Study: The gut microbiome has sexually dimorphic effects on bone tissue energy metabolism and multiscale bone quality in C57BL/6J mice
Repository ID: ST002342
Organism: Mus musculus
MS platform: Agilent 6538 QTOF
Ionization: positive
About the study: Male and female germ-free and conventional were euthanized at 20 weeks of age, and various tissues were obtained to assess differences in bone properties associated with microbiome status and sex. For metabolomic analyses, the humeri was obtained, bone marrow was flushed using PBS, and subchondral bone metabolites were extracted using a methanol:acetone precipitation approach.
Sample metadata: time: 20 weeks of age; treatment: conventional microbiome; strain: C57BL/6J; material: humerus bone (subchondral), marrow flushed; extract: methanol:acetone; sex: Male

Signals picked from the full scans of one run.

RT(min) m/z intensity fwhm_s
4.82 764.510 2.2e4 8
4.82 786.494 8.3e3 10
4.84 704.409 2.2e4 8
4.84 765.510 8.9e3 15
4.84 460.262 7.9e3 48
4.84 768.544 7.7e3 8
4.86 406.214 5.7e4 8
4.86 696.420 4.3e4 8
4.86 693.944 1.5e4 10
4.86 166.128 1.2e4 89
4.86 472.278 8.5e3 8
4.88 789.433 2.9e4 10
4.88 414.195 1.2e4 7
4.88 805.411 1.2e4 8
4.88 707.958 8.7e3 8
4.91 138.097 1.2e5 97
4.91 164.024 1.8e4 15
4.91 152.115 1.5e4 94
4.93 124.082 1.6e6 98
5.02 139.104 1.1e4 53
5.07 726.417 1.5e4 10
5.07 715.957 9.0e3 8
5.07 112.891 7.8e3 14
5.09 718.434 2.5e4 10
5.09 715.948 1.1e4 12
5.09 150.012 8.6e3 25
5.09 729.965 7.8e3 5
5.11 833.464 2.1e4 8
5.11 436.209 1.0e4 7
5.11 849.434 7.8e3 8
5.13 428.227 4.1e4 11
5.18 116.069 2.3e4 12
5.18 160.031 2.2e4 10
5.27 740.441 1.8e4 8
5.27 343.287 1.0e4 10
5.27 748.431 9.3e3 8
5.27 737.964 8.4e3 8
5.29 501.294 7.7e3 8
5.36 450.237 4.1e4 8
5.36 877.485 1.3e4 8
5.36 158.114 1.1e4 11
5.36 458.228 9.3e3 5
5.45 144.099 2.4e4 11
5.47 191.038 2.1e4 23
5.47 762.453 1.2e4 8
5.52 156.039 8.3e3 11
5.57 118.082 2.0e5 11
5.57 140.066 1.9e4 11
5.59 438.289 1.6e4 10
5.59 921.509 8.0e3 7
5.61 472.247 4.2e4 8
5.63 526.282 5.4e4 12
5.63 502.284 1.5e4 12
5.66 548.264 1.3e4 12
5.68 784.467 8.9e3 8
5.70 480.300 1.2e4 12
5.72 482.314 3.0e4 12
5.72 504.297 9.3e3 14
5.72 478.282 8.2e3 12
5.77 454.283 1.5e4 12
5.84 494.264 4.6e4 8
5.88 878.557 1.5e4 8
5.88 139.100 9.5e3 27
5.88 545.320 8.6e3 7
5.97 856.574 1.8e4 8
5.97 852.538 1.6e4 8
5.97 854.557 1.3e4 10
5.97 790.566 8.1e3 5
6.00 830.555 8.6e4 8
6.00 834.589 7.1e4 7
6.00 832.571 4.9e4 8
6.02 806.556 4.2e5 8
6.02 828.542 1.0e5 8
6.02 810.591 4.1e4 8
6.02 385.158 9.6e3 8
6.02 886.502 9.4e3 8
6.04 782.559 1.6e5 8
6.04 804.542 5.2e4 8
6.04 478.320 3.4e4 14
6.04 792.582 1.5e4 10
6.04 560.324 9.3e3 4
6.06 516.277 5.8e4 8
6.06 768.573 2.0e4 11
6.06 513.799 8.0e3 7
6.09 784.574 5.4e4 8
6.09 786.592 3.7e4 7
6.09 768.583 2.0e4 8
6.09 778.526 8.8e3 10
6.13 758.560 1.6e5 8
6.13 760.572 7.6e4 8
6.13 780.536 4.4e4 8
6.13 756.540 1.8e4 10
6.13 337.161 7.6e3 8
6.16 732.542 3.0e4 7
6.16 744.582 2.4e4 7
6.16 746.596 1.2e4 7
6.16 730.529 8.5e3 7
6.18 734.557 1.5e4 7
6.18 754.523 9.0e3 10
6.20 706.524 8.7e3 8
6.29 538.285 4.5e4 10
6.29 538.794 2.4e4 7
6.29 135.923 1.3e4 97
6.29 535.811 9.4e3 8
6.29 546.271 7.7e3 10
6.36 100.953 5.7e4 129
6.36 120.907 9.0e3 109
6.38 124.963 2.7e4 120
6.38 137.962 9.0e3 163
6.50 560.300 3.6e4 7
6.50 133.928 2.1e4 89
6.50 126.961 1.5e4 131
6.50 107.965 1.1e4 53
6.50 557.825 8.2e3 7
6.68 133.924 1.8e4 53
6.68 102.951 9.0e3 124
6.70 131.927 2.9e4 93
6.72 582.311 2.8e4 10
6.72 703.569 9.8e3 8
6.72 579.838 7.6e3 7
6.77 278.074 1.2e4 19
6.81 111.940 1.2e4 133
6.81 118.907 1.0e4 86
6.93 568.330 1.5e5 11
6.93 590.311 5.2e4 10
6.93 303.643 2.3e4 7
6.93 570.346 2.0e4 11
6.93 604.326 2.0e4 10
6.95 524.361 1.3e5 7
6.95 546.344 4.2e4 7
6.95 184.070 1.0e4 15
6.95 240.095 9.9e3 14
6.95 566.317 7.6e3 10
6.97 522.348 4.5e4 7
6.97 544.330 3.3e4 11
6.97 281.658 2.2e4 7
7.00 280.649 9.8e3 7
7.02 104.104 1.3e5 12
7.02 520.331 4.4e4 8
7.02 312.021 2.3e4 11
7.02 542.311 1.3e4 8
7.02 111.510 8.3e3 12
7.02 279.642 7.8e3 8
7.04 496.331 3.2e5 7
7.04 518.318 9.2e4 8
7.04 267.642 6.2e4 8
7.04 148.529 1.3e4 10
7.04 580.281 1.0e4 10
7.06 494.319 9.3e3 7
7.06 118.915 7.9e3 50
7.11 508.366 1.3e4 5
7.13 626.342 1.4e4 7
7.18 482.353 3.5e4 7
7.18 114.955 9.0e3 177
7.34 648.352 1.0e4 8
7.34 439.900 7.6e3 7
7.38 114.914 1.0e4 60
7.40 204.884 7.8e3 63
7.43 115.975 7.8e3 168
7.50 188.914 2.6e4 78
7.52 214.915 2.0e4 76
7.54 230.884 1.3e4 116
7.54 670.365 8.3e3 8
7.65 101.948 8.1e4 368
7.72 469.252 7.9e3 8
7.90 110.067 1.1e4 63
8.09 498.596 8.2e3 7
8.11 122.961 8.4e4 259
8.18 109.940 9.2e4 266
8.24 113.961 1.3e4 233
8.24 513.271 8.3e3 8
8.45 527.951 9.2e3 8
8.61 542.627 8.9e3 8
8.63 112.954 1.0e4 195
8.68 124.086 2.9e5 19
8.99 124.082 2.9e5 52
9.24 104.104 1.1e4 14
11.01 138.101 1.4e4 19
11.20 156.887 8.9e3 398
11.33 138.097 1.6e4 54
12.40 138.101 1.0e4 12
12.56 124.086 1.3e5 15
12.67 138.097 9.8e3 20
13.17 124.086 1.2e5 19
13.31 138.097 1.0e4 23
13.90 124.086 1.0e5 48
14.24 124.082 1.0e5 8
14.40 138.101 8.2e3 7
14.67 124.082 8.8e4 8
14.76 124.086 8.4e4 14
15.21 124.086 7.8e4 71
17.46 194.932 1.1e4 326
17.53 113.006 1.1e4 328
17.62 124.082 3.5e4 63
17.73 106.001 6.9e4 445
18.48 107.947 8.5e3 163
18.57 124.086 2.2e4 10
18.64 140.956 9.3e3 279
18.64 131.927 7.6e3 151
18.73 113.961 1.4e4 198
